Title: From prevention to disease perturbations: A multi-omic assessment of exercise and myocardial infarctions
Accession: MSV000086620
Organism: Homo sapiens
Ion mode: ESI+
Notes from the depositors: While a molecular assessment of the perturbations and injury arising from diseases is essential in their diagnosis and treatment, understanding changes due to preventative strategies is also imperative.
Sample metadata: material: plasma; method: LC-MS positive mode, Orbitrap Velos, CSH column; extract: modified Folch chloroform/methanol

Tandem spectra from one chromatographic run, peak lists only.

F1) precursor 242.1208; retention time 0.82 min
225.239 18
223.207 13
215.969 8
210.245 22
206.245 25
200.936 21
196.149 50
182.048 100
181.113 8
170.166 9
156.935 11
150.107 23
144.118 6
142.066 25

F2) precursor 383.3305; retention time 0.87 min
366.277 7
365.335 100
356.665 6
340.902 12
340.088 10
339.014 7
327.342 12
324.915 21
322.956 13
297.117 5
296.127 6
284.946 22
273.252 6
271.308 9
257.246 7
253.155 9
215.209 6
213.045 6
205.235 6
163.163 21
157.065 8
135.124 6

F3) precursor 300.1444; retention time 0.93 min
283.135 100
265.145 18
263.188 14
259.084 53
257.106 29
255.884 17
246.157 26
243.275 79
242.010 12
240.892 38
240.028 55
238.247 15
236.183 41
232.267 13
228.141 30
200.134 21
189.219 14
185.137 16
183.159 16
159.017 39
149.146 11
141.178 32

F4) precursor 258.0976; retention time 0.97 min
241.153 100
239.289 41
238.144 8
229.936 13
216.941 40
213.049 23
211.209 10
209.853 13
200.083 11
198.985 28
198.164 54
190.132 14
187.091 15
186.163 24
180.177 9
168.022 31
154.091 15
138.089 22
135.082 16
110.076 12
109.095 12
92.952 13

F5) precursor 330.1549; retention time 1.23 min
313.297 24
312.353 78
304.228 13
303.172 12
286.233 12
285.213 14
277.072 13
272.220 41
271.231 14
267.314 12
262.160 13
258.193 28
253.962 31
248.993 18
246.292 12
244.854 64
242.247 23
210.990 100
196.196 22
186.143 96
145.065 42
73.091 16

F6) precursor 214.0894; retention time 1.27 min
197.005 19
196.164 100
195.188 15
186.961 8
185.141 35
179.045 15
173.047 7
171.001 15
170.043 17
169.162 14
168.164 8
158.097 35
157.061 17
156.030 6
141.087 6
99.096 6
88.092 13

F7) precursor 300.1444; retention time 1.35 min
283.145 100
282.240 77
281.123 31
260.078 13
258.991 16
258.204 35
256.973 28
255.996 14
254.318 37
243.200 49
242.051 95
241.030 50
240.186 24
232.017 34
227.929 12
215.129 8
202.240 9
201.028 61
168.146 29
156.847 7
124.030 8
82.090 10

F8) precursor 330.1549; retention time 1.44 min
313.195 41
312.292 32
293.938 11
288.874 37
272.230 56
271.157 37
266.028 15
264.319 12
258.095 14
254.176 22
252.227 25
248.288 16
244.923 35
241.943 11
210.931 35
207.149 24
187.039 15
186.060 100
178.021 12
165.193 18
157.204 15
148.966 13

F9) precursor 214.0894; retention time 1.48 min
197.194 100
195.069 68
173.145 54
172.189 81
168.185 63
154.143 61
151.162 29
141.126 52
140.121 21
94.988 61
80.986 64
72.063 26

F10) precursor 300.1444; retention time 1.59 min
296.927 9
283.200 61
282.265 100
272.327 38
271.316 16
265.273 29
258.929 53
258.235 10
257.301 12
255.983 13
255.297 30
254.220 16
246.842 13
242.180 57
241.065 14
240.090 16
239.178 16
237.009 16
199.096 10
197.114 12
183.880 18
157.049 13

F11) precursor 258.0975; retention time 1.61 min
241.113 44
240.207 100
239.191 25
230.179 14
223.183 32
222.144 15
218.082 9
216.923 31
216.007 8
215.073 15
214.004 22
213.228 8
212.126 11
209.214 11
200.049 11
188.120 9
187.064 9
185.088 38
179.961 17
157.141 36
93.018 7
85.929 17

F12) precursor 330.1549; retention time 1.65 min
313.232 20
289.206 30
287.848 41
286.076 17
280.257 14
273.211 33
272.103 60
270.978 31
270.036 39
265.254 12
262.126 13
259.128 11
256.296 26
254.161 24
253.134 12
248.112 24
244.981 100
211.027 91
189.083 20
186.093 84
153.106 19
127.042 14

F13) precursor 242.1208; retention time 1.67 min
225.263 46
224.141 47
200.124 86
198.000 55
197.033 7
196.196 22
182.000 100
179.012 22
177.186 10
170.182 5
157.124 6
150.170 6
140.149 17
113.130 8

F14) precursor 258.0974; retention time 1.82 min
241.153 32
240.170 100
239.249 26
220.100 28
217.914 16
217.035 5
215.190 7
212.194 30
208.021 6
200.056 24
197.994 15
186.033 16
183.226 8
173.139 16
169.156 10
164.842 11
159.188 4
156.146 11
106.011 10
104.108 4

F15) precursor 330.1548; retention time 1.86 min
313.175 61
312.281 85
288.915 20
285.721 18
284.320 27
270.946 27
270.222 41
258.130 17
255.201 11
252.112 14
247.053 11
245.018 100
237.263 15
232.188 11
218.153 15
213.147 14
211.089 37
207.119 16
186.089 64
165.071 41
145.159 28
129.051 19

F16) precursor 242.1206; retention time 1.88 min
225.218 100
224.099 36
214.945 10
206.051 59
201.023 33
200.095 65
197.916 5
197.173 10
196.119 39
189.235 19
182.129 41
180.986 10

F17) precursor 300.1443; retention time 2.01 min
283.981 11
283.153 100
282.111 75
281.112 12
265.326 6
264.106 37
257.126 13
254.297 23
242.209 33
241.053 41
239.149 20
237.987 15
219.190 9
214.951 5
214.158 19
212.899 17
198.936 7
176.058 6
171.134 21
170.127 9
168.086 19
94.071 6

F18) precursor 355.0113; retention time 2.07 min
338.177 1
336.960 58
327.363 1
311.013 32
309.979 26
308.984 100
297.339 2
294.976 50
294.124 1
292.974 32
267.029 3
265.953 3
265.032 2
263.325 1
251.050 2
247.165 15
239.200 7
229.214 2
175.136 3
143.090 2
103.132 2

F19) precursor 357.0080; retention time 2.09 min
339.070 69
337.968 11
313.033 24
312.011 22
310.963 100
310.100 12
309.337 3
298.079 4
296.898 47
295.927 7
294.942 40
294.131 7
283.302 2
269.095 4
267.952 4
266.911 6
265.309 3
252.965 3
248.194 2
247.059 10
240.943 7
229.069 2

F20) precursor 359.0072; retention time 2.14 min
342.159 11
341.027 84
339.999 20
339.032 20
331.289 3
317.023 3
316.090 3
314.984 19
314.032 5
312.995 100
311.991 29
301.079 4
299.010 52
297.953 11
296.978 43
295.962 16
285.348 5
248.107 3
247.013 13
242.957 8
239.046 13
219.147 3

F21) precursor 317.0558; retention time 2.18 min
302.151 1
298.997 70
298.194 4
288.978 40
271.029 100
257.104 3
256.054 1
255.020 1
253.194 1
188.152 1

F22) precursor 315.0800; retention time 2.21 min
300.044 25
298.232 12
297.109 100
296.144 10
287.102 41
285.016 6
283.077 13
277.119 3
273.207 4
271.127 6
270.115 3
269.228 12
265.256 9
257.129 14
256.052 3
255.183 48
254.014 3
227.255 5
187.171 28
183.140 4
182.046 12
117.118 3

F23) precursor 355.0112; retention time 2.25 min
355.013 29
338.221 9
337.057 63
336.368 21
327.009 10
323.156 39
319.093 8
311.001 48
309.896 21
308.952 100
297.106 11
294.990 38
294.143 4
293.039 27
281.207 4
267.031 9
266.043 6
263.190 4
247.106 8
239.114 13
182.924 4
103.079 8

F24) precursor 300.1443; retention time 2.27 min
285.057 11
283.092 100
282.100 30
279.120 4
272.014 11
271.093 5
256.004 23
255.236 7
254.207 12
240.164 4
227.184 4
226.232 3
199.035 3

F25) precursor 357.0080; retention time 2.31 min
348.675 19
342.372 6
340.113 100
339.153 64
338.275 31
325.159 10
324.169 9
323.193 5
321.136 5
315.119 21
314.169 27
313.104 10
311.988 4
310.899 25
300.143 5
297.128 15
295.043 5
283.335 6
265.285 5
257.202 5
184.139 8
104.133 7

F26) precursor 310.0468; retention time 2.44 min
310.047 23
251.127 2
200.028 100
199.035 22
198.032 30
172.034 6
171.002 4
170.037 1
169.005 1
154.023 10
153.029 2
152.026 3
121.101 1

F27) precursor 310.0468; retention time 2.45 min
293.176 17
292.147 10
291.219 7
277.217 11
266.073 7
264.203 3
251.085 34
250.107 7
235.142 4
233.255 3
222.152 3
219.186 3
200.000 100
199.057 23
198.131 28
177.147 5
176.145 7
171.131 3
131.163 4
121.101 5
117.073 5
85.114 14

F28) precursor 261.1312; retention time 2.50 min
258.090 4
244.078 7
243.183 100
232.147 3
229.125 30
228.181 7
217.138 14
203.103 5
201.096 55
196.976 5
193.220 6
189.074 4
187.056 6
186.123 9
178.923 40
173.086 46
163.061 3
156.079 6
144.968 6
133.115 10
117.963 3
81.072 3

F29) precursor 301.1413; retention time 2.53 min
301.144 100
245.078 2

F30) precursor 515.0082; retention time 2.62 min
268.998 49
186.995 100
104.992 32

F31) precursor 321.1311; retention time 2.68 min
304.257 5
303.181 46
302.231 16
293.286 4
289.217 24
285.206 4
279.067 6
277.706 10
277.073 100
275.182 18
262.787 11
260.948 27
258.271 5
257.124 8
249.175 8
247.066 7
244.229 8
238.938 46
233.165 54
195.052 7
187.111 28
95.086 5

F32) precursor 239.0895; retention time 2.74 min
221.144 68
211.077 9
207.139 9
203.141 4
197.167 4
195.114 17
193.193 14
181.196 8
179.060 4
177.147 37
175.161 3
169.204 3
165.192 3
159.185 2
151.069 14
143.007 2
141.097 2
139.179 2
133.081 100
123.152 2
103.111 1
89.123 23

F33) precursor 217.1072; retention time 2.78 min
199.078 99
173.097 100
155.033 97
129.015 9
111.067 11
89.075 1
83.091 2

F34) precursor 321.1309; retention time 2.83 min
304.090 22
303.199 100
302.135 40
291.108 7
289.119 16
285.173 12
277.001 54
275.242 8
262.953 14
261.086 17
259.300 11
239.013 31
227.272 11
215.143 8
209.134 11
205.111 10
195.154 35
191.084 7
177.189 9
146.043 12
136.178 11
129.002 9

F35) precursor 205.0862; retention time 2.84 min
205.088 92
188.071 23
187.111 9
187.076 8
178.960 9
177.127 5
177.090 7
164.920 100
163.113 7
127.034 4
104.992 4
95.118 3
95.085 4

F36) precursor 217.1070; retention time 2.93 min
200.199 8
199.167 100
176.026 9
175.128 3
173.061 94
171.109 3
159.195 3
158.057 7
157.196 4
155.033 86
149.095 1
147.156 1
143.047 1
135.114 4
133.166 2
129.143 4
111.121 20
87.095 2

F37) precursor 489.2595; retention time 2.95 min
489.263 26
480.949 20
472.265 19
471.274 100
470.571 26
463.021 10
461.945 11
457.298 13
454.281 12
453.329 13
445.165 37
431.316 28
429.121 12
416.247 12
412.149 11
408.057 11
406.980 11
402.245 11
401.210 12
391.276 10
369.360 13
327.293 19

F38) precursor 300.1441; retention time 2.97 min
291.177 3
284.122 2
283.079 100
282.313 29
281.195 4
272.113 3
271.209 3
265.178 2
264.230 3
258.988 2
256.185 2
255.276 2
254.284 4
244.179 2
241.168 3
239.033 2
224.170 2
223.244 3
212.136 2
206.771 2
130.106 2
123.110 2

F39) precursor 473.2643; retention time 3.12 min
456.312 21
455.340 100
454.523 48
445.191 13
432.824 17
432.119 22
428.921 14
428.319 12
417.164 13
416.024 21
414.924 67
413.263 23
399.013 17
397.305 12
387.873 17
357.026 13
353.274 11
345.130 11
337.156 12
325.274 11
299.210 13
181.021 12

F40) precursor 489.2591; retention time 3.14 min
481.041 19
472.311 73
471.215 92
462.850 14
453.919 19
452.962 30
451.254 14
445.051 13
431.261 57
430.417 21
429.141 35
416.325 38
415.247 100
406.995 34
404.792 24
399.200 14
339.052 16
327.331 54
296.255 17
211.103 12
123.086 16
119.068 19

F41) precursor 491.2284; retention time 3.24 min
474.373 27
472.941 100
472.316 53
464.917 20
464.063 14
459.260 37
455.710 20
455.034 31
447.128 15
446.109 16
435.315 14
433.142 41
432.170 26
431.085 55
429.043 19
417.177 51
408.822 60
405.966 42
405.338 25
393.061 22
371.324 44
341.199 13

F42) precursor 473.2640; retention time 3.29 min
456.180 8
455.389 33
454.080 18
437.307 9
436.077 9
429.117 24
428.424 7
427.365 14
417.393 8
416.089 9
415.065 100
413.130 33
408.972 10
391.245 7
388.163 11
358.934 11
337.376 15
325.134 6
281.003 10
261.245 6
123.110 10
119.090 8

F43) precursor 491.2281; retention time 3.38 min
433.213 24
427.781 16
391.423 17
382.831 18
371.164 100
348.157 16
333.774 15
319.115 20
285.156 16
267.980 17
195.038 52
164.920 30
156.946 24
142.948 31
128.953 25
119.086 22
101.091 18

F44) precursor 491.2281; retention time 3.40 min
482.907 50
474.199 34
473.170 100
472.439 36
454.964 12
447.147 15
445.758 8
443.059 14
432.987 59
430.670 22
427.710 14
418.203 8
417.345 16
416.105 16
415.251 29
408.823 32
391.090 10
371.065 10
341.080 15
319.192 12
297.129 10
252.283 18

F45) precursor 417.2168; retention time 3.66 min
355.399 6
263.080 6
255.802 7
237.847 6
236.081 6
186.962 5
183.136 7
182.113 6
156.853 6
128.954 7
120.089 52
119.085 100

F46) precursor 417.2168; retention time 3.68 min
398.305 2
297.118 4
296.052 14
295.101 10
280.084 2
279.119 2
278.132 6
277.072 3
260.066 1
248.120 3
247.096 1
151.096 2
134.016 3
133.034 4
127.996 3
127.048 8
121.046 2
120.038 64
119.026 100
117.113 2
92.022 1
91.044 3

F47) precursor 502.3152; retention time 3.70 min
485.473 22
484.839 20
467.229 8
465.959 2
458.838 4
444.145 4
441.902 7
439.043 2
425.158 2
418.501 2
417.809 2
417.069 6
415.979 4
415.195 100
397.219 4
386.157 2
373.135 3
325.171 3
295.160 3
281.130 5
280.301 4
119.128 6

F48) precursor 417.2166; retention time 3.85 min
398.196 1
296.092 18
295.111 10
280.154 2
278.057 5
277.121 3
260.157 1
252.234 1
248.164 2
247.075 2
151.082 2
134.075 3
133.057 4
128.066 3
126.979 8
120.041 65
119.058 100
118.073 1
117.145 1
109.075 1
92.042 1
91.041 3

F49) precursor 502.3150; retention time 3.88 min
498.134 1
485.287 22
484.150 6
466.243 2
458.402 1
456.992 1
453.072 1
439.268 2
425.177 1
417.240 4
415.929 2
415.129 100
413.150 2
397.238 4
373.184 2
367.078 2
296.898 2
295.076 2
281.247 2
264.251 5
175.136 1
145.007 1

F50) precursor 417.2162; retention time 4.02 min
398.296 1
296.098 17
295.067 11
280.073 2
279.074 2
278.102 6
277.083 3
260.098 1
248.104 3
247.065 2
152.151 1
151.034 2
145.084 1
134.046 3
133.038 5
127.991 3
126.990 7
120.035 62
119.079 100
109.039 1
92.088 1
91.056 4

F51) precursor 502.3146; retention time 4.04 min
485.336 12
484.411 3
467.328 1
453.201 1
442.351 1
417.145 1
416.203 3
415.205 100
397.271 4
373.252 2
295.189 4
280.323 2
264.282 3
235.160 1
119.122 5

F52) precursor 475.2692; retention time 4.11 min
472.209 2
457.443 9
456.424 3
429.248 2
416.267 100
415.191 89
414.289 4
398.061 3
397.308 3
393.115 2
343.338 3
341.129 22
303.338 4
296.158 2
293.231 3
283.063 2
282.110 2
276.996 2
258.186 3
255.273 3
147.115 4
119.120 11

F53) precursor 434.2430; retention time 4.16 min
431.745 47
414.847 45
407.201 39
360.956 43
349.227 42
290.276 39
290.250 37
241.229 38
210.899 37
170.067 41
98.984 100

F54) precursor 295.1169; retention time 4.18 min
277.052 85
259.146 2
247.117 5
235.151 1
229.092 6
151.063 26
145.050 12
133.039 100
127.066 13
109.016 3
99.004 1
97.048 18
85.061 1

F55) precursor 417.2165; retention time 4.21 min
399.263 1
398.188 2
297.185 2
296.126 15
295.078 10
280.088 3
279.071 2
278.105 4
277.110 4
260.082 2
248.059 2
247.173 1
145.076 1
134.023 4
133.049 4
127.999 3
127.003 8
121.084 3
120.078 63
119.069 100
117.014 2
91.047 4

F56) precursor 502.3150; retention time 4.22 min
493.879 13
485.154 42
483.212 5
476.154 3
467.443 4
466.775 4
459.349 3
458.453 5
457.256 14
444.988 4
442.104 4
441.011 3
439.199 4
434.092 3
417.205 7
415.178 100
372.987 3
295.112 4
280.311 5
264.270 9
221.214 3
189.091 3

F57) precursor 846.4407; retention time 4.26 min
828.991 35
828.231 31
811.132 60
810.303 100
808.434 19
803.165 17
801.202 29
788.918 18
786.360 35
783.359 28
770.015 28
765.185 21
763.840 29
761.266 67
748.508 17
727.026 18
726.396 47
547.364 24
529.267 28
524.221 21
437.164 16
356.357 18

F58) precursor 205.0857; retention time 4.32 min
205.088 100
187.112 14
178.960 11
163.075 12
162.928 9

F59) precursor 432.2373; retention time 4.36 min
432.233 12
426.275 6
414.307 41
396.297 100
378.286 24
368.302 32
299.718 5
297.221 10
270.193 14
269.188 10
178.131 9
177.128 17
167.182 6
133.085 20
99.081 6
98.984 16
98.068 11
97.064 23

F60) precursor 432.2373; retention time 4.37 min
415.249 64
414.291 91
400.096 1
397.332 3
396.282 100
394.191 1
387.963 2
387.279 2
378.340 8
374.085 2
372.285 2
364.216 1
322.960 8
320.925 6
320.185 2
319.147 3
318.356 2
288.332 1
281.131 1
270.337 1
222.169 1
209.164 1

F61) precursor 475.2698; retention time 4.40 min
458.300 32
457.435 100
443.318 11
439.353 26
431.283 20
430.453 33
429.267 34
419.377 10
417.164 87
416.176 75
415.116 87
411.087 15
399.235 30
397.196 18
393.169 17
376.911 14
359.145 10
353.295 10
341.081 50
303.141 47
244.930 11
195.053 26

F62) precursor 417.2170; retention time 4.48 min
399.254 3
398.433 2
297.152 9
296.089 16
295.084 7
280.148 2
279.181 3
278.068 5
277.174 2
151.976 2
151.087 2
134.062 4
133.079 4
128.018 3
126.976 6
121.032 7
120.055 67
119.045 100
117.064 2
109.118 2
92.102 2
91.038 3

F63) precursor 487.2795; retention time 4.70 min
487.280 100
470.231 30
469.324 88
468.273 43
467.298 17
460.973 16
455.284 11
451.994 10
450.827 19
445.199 18
442.534 22
441.068 15
429.121 66
427.186 53
405.079 17
393.831 10
373.159 10
371.253 41
365.276 11
357.108 11
339.256 14
319.152 10
